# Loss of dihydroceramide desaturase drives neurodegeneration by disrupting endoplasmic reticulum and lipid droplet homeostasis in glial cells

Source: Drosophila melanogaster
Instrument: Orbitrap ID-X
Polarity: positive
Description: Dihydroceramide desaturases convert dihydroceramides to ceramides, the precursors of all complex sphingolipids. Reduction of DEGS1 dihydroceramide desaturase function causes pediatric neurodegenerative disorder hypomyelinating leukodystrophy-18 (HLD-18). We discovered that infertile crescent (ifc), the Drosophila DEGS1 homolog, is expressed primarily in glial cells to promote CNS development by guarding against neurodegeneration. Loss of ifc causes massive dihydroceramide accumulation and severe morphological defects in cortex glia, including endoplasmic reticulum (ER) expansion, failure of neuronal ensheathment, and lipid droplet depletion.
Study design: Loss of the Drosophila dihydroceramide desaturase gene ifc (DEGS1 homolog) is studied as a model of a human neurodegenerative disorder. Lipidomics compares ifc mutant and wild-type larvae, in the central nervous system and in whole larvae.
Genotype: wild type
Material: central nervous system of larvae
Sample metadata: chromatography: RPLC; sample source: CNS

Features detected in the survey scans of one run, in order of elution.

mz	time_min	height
906.442	1.32	9.9e4
578.676	1.32	9.8e4
341.931	1.32	9.2e4
473.861	1.32	9.2e4
587.781	1.32	9.0e4
260.815	1.32	8.9e4
415.903	1.32	8.6e4
358.834	1.32	8.0e4
712.581	1.32	7.3e4
440.725	1.32	3.7e5
382.767	1.32	3.7e5
450.754	1.32	3.5e5
273.962	1.32	3.0e5
324.808	1.32	2.8e5
241.155	1.32	2.8e5
300.217	1.32	2.6e5
508.713	1.32	2.6e5
442.722	1.32	2.5e5
384.764	1.32	2.4e5
413.906	1.32	2.4e5
322.811	1.32	2.3e5
568.668	1.32	2.3e5
498.684	1.32	2.3e5
380.770	1.32	2.2e5
500.681	1.32	2.0e5
329.924	1.32	1.9e5
460.254	1.32	1.9e5
524.707	1.32	1.8e5
634.659	1.32	1.8e5
471.864	1.32	1.6e5
506.716	1.32	1.6e5
558.640	1.32	1.6e5
326.805	1.32	1.6e5
420.743	1.32	1.6e5
529.823	1.32	1.5e5
322.858	1.32	1.5e5
542.699	1.32	1.4e5
478.702	1.32	1.4e5
449.835	1.32	1.3e5
502.678	1.32	1.3e5
